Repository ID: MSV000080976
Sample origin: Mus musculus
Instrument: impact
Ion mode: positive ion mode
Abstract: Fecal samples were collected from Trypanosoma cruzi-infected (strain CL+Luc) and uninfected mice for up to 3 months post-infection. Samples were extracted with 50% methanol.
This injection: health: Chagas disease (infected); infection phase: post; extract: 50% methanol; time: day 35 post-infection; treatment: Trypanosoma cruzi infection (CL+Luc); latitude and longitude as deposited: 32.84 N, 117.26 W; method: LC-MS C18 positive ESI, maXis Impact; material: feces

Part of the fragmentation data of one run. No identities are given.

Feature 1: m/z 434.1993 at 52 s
127.0900 3562
169.1013 8445
201.0742 9999
235.0567 1480
240.1735 2105
257.1995 2804
267.1827 1709
272.1435 1480
306.1317 2359
323.1596 4006
375.1626 1576
392.1790 4862
393.1806 1624
416.1770 2010

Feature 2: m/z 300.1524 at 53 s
84.0845 465
102.0604 420
103.0591 567
121.0686 9999
122.0711 1456
129.1088 652
136.0665 782
140.0727 465
145.0561 362
150.0954 3772
151.0924 572
199.1144 353
238.0051 536
256.0124 357

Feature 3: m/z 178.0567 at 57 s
115.0586 3447
116.0564 996
117.0616 2450
130.0702 882
132.0474 1127
132.0851 2959
133.0564 2225
142.0688 1043
143.0756 1442
150.0585 5517
158.9731 1250
159.0715 2549
160.0796 9999
161.0821 1793

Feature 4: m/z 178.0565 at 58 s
104.0536 1431
115.0589 3933
117.0619 2274
132.0488 2141
132.0851 3305
133.0547 2290
142.0682 1642
143.0769 1348
150.0584 9823
158.9730 1391
159.0712 2585
160.0795 9999
161.0824 1503
162.0581 1231

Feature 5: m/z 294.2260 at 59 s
72.0846 717
84.0862 868
107.0538 2258
120.0855 745
136.0851 583
149.0640 689
206.1206 9999
207.1216 1182
222.0266 627
238.0069 571
250.0231 510
252.0139 499
270.0209 622
277.1936 1042

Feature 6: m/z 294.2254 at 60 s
72.0864 1161
84.0843 369
107.0530 1921
108.0523 323
136.0804 599
145.0798 290
148.0443 298
149.0646 728
151.0920 294
200.0404 294
206.1210 9999
207.1238 1140
277.1934 677

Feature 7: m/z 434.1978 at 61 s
112.1172 694
127.0899 2002
159.0637 1044
169.1016 5009
201.0727 3781
235.0606 778
240.1744 1055
272.1434 939
304.1198 688
306.1320 1208
323.1591 1664
392.1814 2176
416.1819 1413
434.1920 9999

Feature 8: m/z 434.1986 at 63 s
127.0911 3477
159.0622 1577
169.1005 9999
198.1624 1604
201.0723 4974
240.1747 2364
257.1997 2733
272.1456 2214
289.1708 2114
306.1340 1508
323.1586 3687
374.1719 1610
392.1814 3573
416.1787 2408

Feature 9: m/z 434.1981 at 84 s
127.0904 2784
159.0622 1677
169.1001 9999
201.0716 6888
235.0593 1583
240.1740 1547
257.1994 2087
272.1457 2305
289.1711 1844
306.1313 1621
323.1588 3214
374.1695 1814
392.1798 3950
416.1796 1928

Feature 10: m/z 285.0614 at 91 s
118.0687 1611
130.0687 1628
132.0857 1772
143.0768 627
144.0845 2981
146.0633 8710
147.0691 731
159.0970 2099
170.0662 1139
188.0743 9999
189.0733 610
203.0865 679
245.8970 920
263.9100 1157

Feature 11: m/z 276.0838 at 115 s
86.1024 865
107.0528 1110
134.9466 904
136.0739 491
169.9370 613
198.9339 787
204.9520 529
213.9211 684
216.9422 2246
234.9540 9999
235.9538 1556
236.9511 639
252.9649 2749

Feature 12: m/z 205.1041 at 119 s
115.0583 1966
117.0618 1631
118.0692 8798
130.0672 1433
132.0842 3667
142.0688 1958
143.0761 4072
144.0843 4006
146.0640 9999
147.0677 944
162.0596 917
170.0647 1147
174.9881 2127
188.0737 1792

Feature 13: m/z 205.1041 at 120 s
91.0589 1219
115.0589 1932
117.0618 2051
118.0690 9999
130.0689 1539
132.0842 2556
142.0694 2152
143.0770 4211
144.0843 4965
146.0645 6811
159.0945 1618
170.0638 1791
174.9891 1189
188.0737 997

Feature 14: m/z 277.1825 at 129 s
84.9648 1189
100.0803 2315
116.0743 1244
118.0908 2287
128.0759 890
136.0788 1988
198.9369 994
203.9393 695
213.9217 953
216.9438 2246
234.9538 9999
235.9525 1940
236.9550 1092
252.9642 3039

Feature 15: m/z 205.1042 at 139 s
91.0595 1084
115.0582 2546
117.0637 1465
118.0690 9999
130.0693 2059
132.0849 3027
142.0687 2102
143.0764 5146
144.0838 3803
146.0641 9833
159.0955 1632
170.0630 1789
174.9882 1009
188.0734 1483

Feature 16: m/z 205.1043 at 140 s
91.0601 809
115.0591 1792
117.0615 1670
118.0690 9999
130.0694 2243
132.0847 3134
142.0681 2076
143.0766 4626
144.0840 4511
146.0636 9608
147.0661 514
159.0951 1578
170.0635 1554
188.0741 1881

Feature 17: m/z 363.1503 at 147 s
86.0400 1572
116.0759 641
130.0888 555
131.0914 567
138.0629 561
206.1038 1079
232.1086 573
233.1512 573
260.1049 2707
276.1007 493
278.1174 3242
304.0952 9999
305.1007 1899
306.1023 696

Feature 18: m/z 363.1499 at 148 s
84.0872 604
86.0405 1136
111.0597 787
130.0911 395
150.0593 429
152.0728 392
167.1093 483
176.0780 562
219.0766 384
232.1133 843
260.1065 3850
278.1165 2578
304.0943 9999
305.0989 814

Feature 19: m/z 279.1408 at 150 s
70.0705 707
84.0868 605
91.0583 1590
100.0799 951
116.0743 2475
118.0698 453
118.0900 951
119.0535 1859
120.0864 470
136.0797 9999
137.0841 877
144.0832 456
146.0621 450
235.9565 521

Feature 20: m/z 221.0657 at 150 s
107.0655 2873
108.0723 8578
110.0778 336
120.0850 482
135.0516 321
146.0703 325
159.0837 497
160.0885 374
169.0673 390
170.0744 581
176.9821 482
185.0860 7817
186.0925 9999
187.0943 818

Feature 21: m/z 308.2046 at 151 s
84.0852 1633
130.0929 570
136.0775 687
137.1112 9999
138.1167 616
147.1188 775
179.0385 564
221.1676 4553
222.1987 658
246.8950 593
262.1959 1802
264.2105 6599
265.2110 1040
266.1868 3806

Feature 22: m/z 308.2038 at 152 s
84.0494 775
84.0855 2535
86.1003 1182
110.0765 1271
121.0325 850
129.1037 795
137.1110 9999
138.1157 1020
220.1831 1536
221.1683 5845
246.2015 870
262.1912 1672
264.2084 7648
266.1896 5301

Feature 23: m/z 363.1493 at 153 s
86.0394 1509
111.0591 432
113.0731 445
148.0421 316
150.0586 550
176.0742 642
232.1111 617
260.1066 2878
261.1042 448
276.0990 365
278.1159 4343
279.1188 482
304.0951 9999
305.0993 1465

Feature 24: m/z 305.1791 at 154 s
82.0712 1094
84.0856 1471
100.0803 9999
126.0959 978
130.0894 914
137.1120 3742
146.0850 3335
158.1194 1107
221.1704 1389
239.1792 703
259.1660 842
263.9085 781
264.2083 2448
266.1893 1305

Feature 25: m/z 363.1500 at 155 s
86.0398 1221
110.0751 510
111.0597 578
113.0748 385
148.0444 371
150.0587 673
167.1087 524
176.0745 581
232.1107 781
260.1060 3933
278.1153 4011
279.1213 734
304.0948 9999
305.0972 1306

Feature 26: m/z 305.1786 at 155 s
82.0701 595
84.0868 1113
100.0797 9999
125.0640 922
126.0960 770
132.1045 839
137.1109 3659
146.0854 4065
156.0695 598
221.1682 892
259.1669 1143
262.1926 621
264.2099 1933
266.1874 904

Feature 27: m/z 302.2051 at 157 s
82.0707 1148
84.0494 732
84.0862 1465
85.0340 1495
86.1019 1194
97.0691 821
100.0804 9999
102.0955 4189
123.1202 2639
125.0639 2773
126.0957 1025
130.0907 1102
132.1053 690
146.0846 3176

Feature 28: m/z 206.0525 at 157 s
104.0545 738
118.0692 943
132.0486 7465
138.9666 859
144.0851 994
146.0632 892
148.0438 1484
156.9797 1064
160.0437 2666
162.0576 649
174.9882 2329
178.0542 9999
179.0582 597
184.9725 747

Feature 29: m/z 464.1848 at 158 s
70.0713 7760
84.0876 9999
86.0988 7472
110.0740 9026
126.0583 7959
128.0752 7959
130.0541 9314
147.1149 8247
150.0575 7959
159.0869 8346
229.0509 8441
249.0979 9314
301.1171 7860
369.1775 7666

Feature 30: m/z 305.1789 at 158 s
82.0696 586
86.1016 682
100.0804 9999
101.0839 487
125.0636 980
128.0750 499
132.1067 870
136.0801 486
137.1111 2871
146.0850 3103
221.1674 945
259.1682 723
264.2109 1477
266.1897 809

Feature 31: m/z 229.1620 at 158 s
69.0748 408
70.0709 2759
72.0869 1418
84.0850 1583
86.1020 5746
116.0746 9999
117.0762 528
121.0672 367
123.0485 857
130.0914 1072
149.0637 1266
163.0817 383
185.0749 771
187.1488 515

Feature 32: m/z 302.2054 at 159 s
84.0848 1047
85.0327 2236
86.1011 1379
100.0799 9999
115.0789 1066
125.0638 3684
126.0947 698
128.0734 836
132.1045 729
143.0741 669
144.1038 825
146.0845 2763
227.0926 1123
259.1678 716

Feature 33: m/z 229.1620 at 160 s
69.0758 422
70.0707 2429
72.0869 2264
84.0849 663
86.1015 6303
116.0749 9999
117.0780 447
123.0485 619
129.1042 342
130.0896 428
149.0636 1199
163.0767 406
174.9883 384
185.0728 488

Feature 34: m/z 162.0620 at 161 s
89.0424 820
90.0469 220
115.0574 332
116.0533 2101
128.0537 305
129.0470 236
133.0544 207
134.0680 202
143.0769 361
144.0482 9999
144.0845 1712
145.0512 709
155.0614 207
162.0586 4809

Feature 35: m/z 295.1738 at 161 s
84.0860 2800
86.1020 3454
107.0535 3708
110.0771 1424
120.0839 1763
130.0905 1734
136.0668 3462
137.0635 5732
140.0379 994
165.0560 1587
206.1214 9999
207.1241 1305
233.0928 1065
236.1318 3342

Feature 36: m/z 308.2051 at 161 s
100.0812 659
137.1115 9999
138.1144 950
150.1190 426
220.1841 1183
221.1682 4183
222.1719 586
222.1984 569
262.1945 1696
264.2101 6266
265.2137 892
266.1888 3528
267.1922 437
290.1889 508

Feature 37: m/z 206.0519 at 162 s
84.0853 632
105.0404 562
120.0846 743
132.0485 8715
133.0523 559
146.0642 635
148.0422 664
156.9804 600
160.0416 1877
162.0585 518
174.9881 1191
178.0533 9999
179.0571 470
184.9723 588

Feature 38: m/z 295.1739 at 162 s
72.0852 631
84.0855 1189
86.1020 3132
107.0532 2257
120.0838 668
123.0487 648
136.0660 9999
137.0633 3432
164.0980 1030
165.0590 1067
206.1210 4895
207.1252 810
236.1309 868
293.1551 688

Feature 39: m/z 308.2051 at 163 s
84.0859 436
137.1113 9999
138.1145 993
205.1733 481
220.1836 899
221.1681 4219
222.1712 599
222.1989 710
246.2005 413
262.1940 1321
264.2097 6023
265.2144 929
266.1889 3307
267.1916 414

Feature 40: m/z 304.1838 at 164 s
85.0337 5356
97.0685 1861
100.0801 9999
115.0803 2136
125.0637 7411
137.1110 9550
143.0744 4577
146.0856 2578
221.1670 2778
227.0947 1795
262.1936 1985
264.2101 3989
266.1886 2340
304.1793 4489

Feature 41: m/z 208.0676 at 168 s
116.0538 1393
134.0641 1681
144.0484 2340
148.0429 471
162.0588 9999
163.0617 624

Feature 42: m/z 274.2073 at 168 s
84.0872 911
156.0847 1753
162.0583 4079
169.0788 1782
184.0791 1324
194.1948 2483
196.1732 4936
215.0825 1197
220.1724 2522
234.9549 2795
238.1844 2912
256.1928 9999
257.1963 1523
274.2041 6655

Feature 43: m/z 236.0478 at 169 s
133.0576 1039
134.0643 1527
144.0489 1357
161.0513 2261
162.0582 9999
163.0633 1243
174.0264 755
178.0537 1307
188.0750 839
202.0237 733
208.0623 736
210.0480 783
218.0131 671
220.0305 1089

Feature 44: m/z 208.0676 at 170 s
92.0543 228
116.0536 1326
134.0640 1782
144.0484 2700
145.0515 205
148.0431 721
162.0588 9999
163.0617 627

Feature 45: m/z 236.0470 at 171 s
116.0539 1053
133.0562 811
134.0636 1406
144.0482 1354
146.0630 577
161.0503 1485
162.0587 9999
163.0618 900
178.0536 918
202.0212 732
208.0073 638
210.0469 1273
220.0302 1349
228.0572 844

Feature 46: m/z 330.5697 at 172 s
162.0586 9999
163.0618 903
202.0206 721
208.0645 770
210.0471 815
220.0313 889
228.0573 534
238.0412 1104
246.0102 644
254.0358 573
256.0521 1360
264.0210 1855
282.0312 3613
300.0414 514

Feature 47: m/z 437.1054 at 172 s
162.0587 3144
163.0618 348
190.0532 371
208.0638 735
230.0454 9999
231.0486 1274
246.0107 289
256.0520 208
264.0206 757
282.0314 1716
283.0342 256
300.0419 274
411.0790 228

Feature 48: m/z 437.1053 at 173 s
162.0587 3222
163.0621 425
190.0529 386
208.0635 639
230.0454 9999
231.0484 1228
246.0103 339
256.0520 224
264.0207 757
282.0312 1715
283.0349 263
300.0419 230

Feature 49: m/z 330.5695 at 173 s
162.0588 9999
163.0623 904
202.0211 720
208.0638 557
210.0468 705
220.0314 835
228.0577 507
238.0416 1315
246.0106 745
254.0356 637
256.0522 1143
264.0213 1638
282.0312 3379
300.0408 552

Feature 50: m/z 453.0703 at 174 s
110.0749 784
162.0590 4621
190.0526 873
202.0201 818
208.0627 1306
220.0288 655
238.0421 867
246.0132 1950
256.0525 1237
264.0204 4868
265.0246 780
282.0310 9999
283.0334 1030
300.0408 1496

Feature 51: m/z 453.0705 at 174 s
110.0763 759
162.0587 4284
190.0530 1025
208.0648 1248
220.0297 646
238.0426 1107
245.1891 1045
246.0134 1387
256.0528 1313
264.0212 3469
282.0309 9999
283.0348 881
300.0425 1424
453.0653 853

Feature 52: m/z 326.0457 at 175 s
162.0585 7904
232.0311 2101
233.0391 9999
246.0480 7275
260.0269 2068
261.0341 5659
264.0056 3100
265.0099 2221
279.0261 2588
279.9980 8329
280.1694 3698
282.0281 2658
295.0215 3510
308.0304 4970

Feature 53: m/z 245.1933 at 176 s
85.0331 845
86.1016 1606
116.0540 676
134.0639 712
144.0479 981
162.0588 9999
163.0610 579
192.0356 1091
202.0199 1095
210.0471 1910
220.0309 1190
228.0589 1182
236.0234 890
238.0420 1588

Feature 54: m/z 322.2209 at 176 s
151.1269 9999
152.1301 962
162.0589 1728
206.1211 653
234.2013 1351
235.1832 3813
236.2144 827
276.2097 1910
278.2258 9760
279.2293 1582
280.2049 4161
282.0313 690
304.2018 800
320.1997 710

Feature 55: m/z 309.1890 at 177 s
84.0851 1522
107.0540 8349
110.0749 1301
116.0750 2147
126.0952 1273
129.1056 1153
149.0649 1268
162.0588 2988
206.1201 9999
236.0057 994
238.0418 1018
264.2083 1326
282.0306 1681
292.1566 7275

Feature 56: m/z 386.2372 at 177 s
84.0870 1406
86.1015 1086
95.0668 1509
110.0756 9999
111.0784 817
116.0746 757
156.0805 5360
162.0592 2214
164.0712 774
282.0293 900
338.2087 722
340.2260 5919
341.2227 887
384.2151 1701

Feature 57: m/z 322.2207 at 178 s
151.1268 9999
152.1295 1075
162.0585 997
232.0821 995
234.1975 1236
235.1836 4372
260.1272 852
276.2088 1976
278.1345 2381
278.2253 9065
279.2278 1182
280.1666 1096
280.2050 3804
303.1284 994

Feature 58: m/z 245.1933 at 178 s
84.0860 1146
85.0344 738
86.1015 2463
144.0463 1315
162.0583 9999
174.0279 805
175.1228 713
192.0364 1108
200.0027 776
202.0207 1244
210.0455 1950
220.0322 1824
228.0579 933
238.0408 1960

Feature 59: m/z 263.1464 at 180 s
72.0863 911
84.0853 550
103.0585 1088
116.0743 2805
120.0844 9999
121.0884 550
145.0327 1988
162.0608 430
166.0920 469
170.0633 956
177.0598 2088
203.0475 654
221.0567 1531
247.0732 1492

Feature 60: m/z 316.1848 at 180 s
84.0861 506
85.0330 526
86.1019 581
132.0476 743
140.0862 701
150.0591 923
202.0974 561
211.0965 502
231.0787 3127
233.1413 1154
259.1219 4152
277.1319 9999
284.1164 1363
302.1269 2961

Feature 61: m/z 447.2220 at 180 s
84.0855 1145
86.1013 1094
110.0759 978
129.1059 626
130.0897 669
136.0780 840
145.0323 2868
162.0594 900
173.1332 1086
175.0408 1074
177.0580 9999
178.0611 1644
201.1262 721
311.1005 752

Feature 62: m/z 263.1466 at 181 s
70.0710 632
72.0862 889
91.0588 390
103.0589 1043
110.0745 607
116.0744 2337
120.0849 9999
121.0887 929
145.0308 589
170.0622 564
177.0590 864
186.0595 353
203.0450 313
221.0579 665

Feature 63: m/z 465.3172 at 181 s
100.0799 9865
110.0748 3387
129.1068 2460
130.0556 1867
130.0897 8689
136.0791 2191
162.0579 1958
171.1519 9999
201.1636 4125
220.1359 1867
237.1009 4306
239.1182 2840
317.2586 2024
349.2143 4328

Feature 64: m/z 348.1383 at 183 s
84.0849 889
86.1010 987
105.0619 752
110.0750 782
129.1064 1244
132.0483 5517
155.0844 882
206.1208 743
244.1097 4895
245.1124 768
248.1415 1556
329.1134 1238
330.1221 9999
331.1269 1390

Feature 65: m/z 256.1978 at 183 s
94.0701 293
96.0848 314
105.0634 292
108.0851 353
120.0845 374
122.0998 285
124.1153 257
132.0479 331
212.0583 276
220.1727 4135
221.1766 453
238.1833 6889
239.1853 912
256.1940 9999

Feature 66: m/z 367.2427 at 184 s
84.0860 1610
110.0764 785
130.0897 1599
137.0749 1001
178.1145 990
179.1216 9838
180.1227 718
262.1952 3054
304.2054 1189
308.2001 1348
330.1215 2055
348.1339 1800
350.2092 9999
351.2111 1171

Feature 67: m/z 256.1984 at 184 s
93.0749 450
94.0692 393
96.0847 563
107.0888 429
108.0847 417
110.0996 344
122.1010 471
123.0483 365
124.1156 354
132.0479 425
220.1726 5961
221.1754 703
238.1831 9999
239.1855 889

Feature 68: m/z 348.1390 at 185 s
105.0612 1211
129.1064 790
132.0479 4480
133.0545 483
150.0591 460
216.1175 584
244.1109 3254
245.1096 487
248.1426 1242
288.0993 467
313.0974 696
329.1107 887
330.1223 9999
331.1250 1002

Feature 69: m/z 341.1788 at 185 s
86.1017 1764
108.0485 9999
109.0529 1059
110.0750 1283
122.0641 3545
126.0590 6230
138.0584 4743
148.0446 974
166.0533 9677
167.0559 840
170.1204 923
251.1422 2693
297.1461 9140
298.1499 1177

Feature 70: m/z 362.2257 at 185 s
85.0332 5039
95.0901 7374
109.1049 2468
137.1000 6603
139.0796 4052
144.1057 1736
155.1115 2474
165.0946 9999
166.0990 1105
183.1052 2182
201.1163 1011
229.1100 1391
239.1302 8915
330.1223 1592

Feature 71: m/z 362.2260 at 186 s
84.0865 1251
85.0334 7252
95.0906 8240
109.1050 4117
137.1008 7918
139.0781 4782
144.1061 2870
155.1115 4047
165.0948 9999
183.1052 1730
197.0817 1667
229.1107 1754
239.1302 7682
360.2031 1840

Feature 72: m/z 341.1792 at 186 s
86.1015 2634
108.0484 9999
110.0733 1219
122.0637 3484
126.0589 5234
130.0899 1143
137.0636 2651
138.0595 4077
162.1073 1227
166.0526 9428
170.1189 1361
251.1434 2370
297.1473 9106
322.1413 2130

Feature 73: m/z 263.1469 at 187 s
70.0703 590
84.0867 571
86.0992 509
103.0588 1312
110.0764 352
116.0745 2903
120.0850 9999
121.0859 663
129.1076 334
130.0690 502
132.0502 322
190.0527 477
218.0883 306
234.1232 318

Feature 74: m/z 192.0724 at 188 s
118.0687 565
128.0532 5410
129.0528 496
132.0480 1014
146.0637 9999
147.0673 566

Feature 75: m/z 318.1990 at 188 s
83.0903 2129
84.0869 2046
85.0327 9999
102.0951 2471
110.0749 1824
111.0841 3960
120.0850 2154
139.0793 4937
157.0897 8270
175.1007 3155
248.0264 2591
259.1210 3446
266.0370 2641
277.1320 1882

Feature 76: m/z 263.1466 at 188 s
70.0705 674
86.1009 482
103.0580 1374
107.0535 437
110.0764 538
116.0744 2347
117.0751 503
120.0844 9999
121.0887 873
130.0695 545
146.0647 1048
150.0592 987
203.0837 927
234.1265 3537

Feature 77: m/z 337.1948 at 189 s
70.0712 2512
110.0752 1440
112.0911 2956
120.0852 1395
137.0647 4675
146.1003 1719
162.1059 2690
188.0856 5048
234.1288 1791
274.1948 1350
289.2053 5092
296.1624 2241
322.1432 9999
335.2156 1516

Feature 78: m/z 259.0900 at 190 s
120.0845 2459
128.0534 926
146.0639 2456
158.0761 1266
170.0735 2470
188.0856 9999
189.0862 922
214.0641 8642
215.0629 1277
216.0798 944
220.0331 810
232.0747 8627
234.1261 1037
238.0407 769

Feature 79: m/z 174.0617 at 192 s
91.0594 1816
104.0545 1411
105.0503 430
117.0609 679
118.0674 962
122.0253 488
128.0533 9999
129.0501 2051
132.0485 4248
146.0639 5117
147.0672 561
169.0819 376

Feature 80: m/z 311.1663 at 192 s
96.0489 621
108.0513 497
110.0766 1239
120.0839 671
136.0431 9999
137.0475 657
146.0637 1739
151.0544 1194
238.0408 646
248.0263 708
248.1054 1009
266.0353 1074
267.1388 559
268.1320 1172

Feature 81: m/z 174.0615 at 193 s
91.0580 986
99.0087 377
101.0419 361
104.0537 1056
105.0495 1041
118.0697 1118
128.0536 9999
129.0555 1825
130.0512 315
130.0690 718
132.0487 4194
146.0639 6816

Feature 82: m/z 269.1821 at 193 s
93.0745 4709
95.0905 5361
105.0741 7397
107.0899 6611
109.1056 4668
119.0899 4223
133.1047 9999
135.0848 5073
145.1058 4963
147.1214 6025
173.1354 6186
175.1174 5331
179.1097 7636
191.1472 3772

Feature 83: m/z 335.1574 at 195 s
121.0689 596
123.0481 7841
124.0489 553
137.0625 1442
149.0637 3825
160.0567 600
161.0620 1202
163.0786 2239
175.0784 9999
176.0825 1400
181.0995 978
189.0942 692
193.0885 1025
299.1298 1028

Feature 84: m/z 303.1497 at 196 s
84.0844 940
110.0761 760
116.0759 784
130.0695 1351
132.0845 3327
144.0837 861
146.0641 904
159.0959 9999
160.0983 1412
170.0629 1719
184.0886 1450
186.1068 1587
214.1000 714
231.1232 8544

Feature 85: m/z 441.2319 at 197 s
86.1022 2595
110.0748 1931
120.0843 6913
132.0856 1733
136.0804 2154
156.0804 2240
198.0948 4587
214.0517 2447
251.1282 2402
264.1255 5790
282.1377 1957
357.1828 9999
358.1866 2812
405.2039 4343

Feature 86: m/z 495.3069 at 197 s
100.0808 1498
112.1163 2600
129.1425 1715
155.1217 3670
225.0944 2842
253.0887 1282
350.1791 1736
421.2131 3610
452.2573 2970
453.2573 973
466.2719 9999
467.2763 3663
478.2719 4418
479.2745 1554

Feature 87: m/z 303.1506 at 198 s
114.0612 544
117.0602 524
130.0687 1455
132.0851 2993
133.0863 445
142.0702 941
144.0852 920
159.0959 9999
160.0980 1114
170.0629 1682
186.1050 443
231.1231 4553
232.1261 759
285.1273 586

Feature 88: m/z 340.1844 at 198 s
85.0340 9999
86.1012 3259
91.0590 1200
105.0745 5146
110.0746 1398
116.0756 2164
119.0524 1793
133.0692 6850
136.0805 2065
151.0805 2412
152.0760 1218
161.0632 1460
235.1006 1886
340.1796 5239

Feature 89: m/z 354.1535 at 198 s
85.0326 3081
125.0265 2566
130.0686 6454
150.0596 9945
152.0743 9999
163.0903 2839
177.0592 2678
195.0681 3986
207.0786 2473
225.0914 4106
249.1067 2710
275.1193 3000
279.0886 3281
281.1298 2491

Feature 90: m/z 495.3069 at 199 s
100.0801 1518
112.1164 3240
129.1429 1653
155.1222 3677
225.0942 3001
253.0888 1159
271.1000 1158
350.1778 1832
421.2148 3898
452.2556 3211
466.2717 9999
467.2754 3292
478.2717 4592
479.2735 1475

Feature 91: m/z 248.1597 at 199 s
84.0862 1452
91.0598 1012
104.0675 742
107.0535 1319
112.1166 2649
113.0750 734
119.0529 624
131.0525 1322
155.1217 4885
182.0778 774
207.0820 705
210.0709 1500
225.0941 9999
226.0974 1324
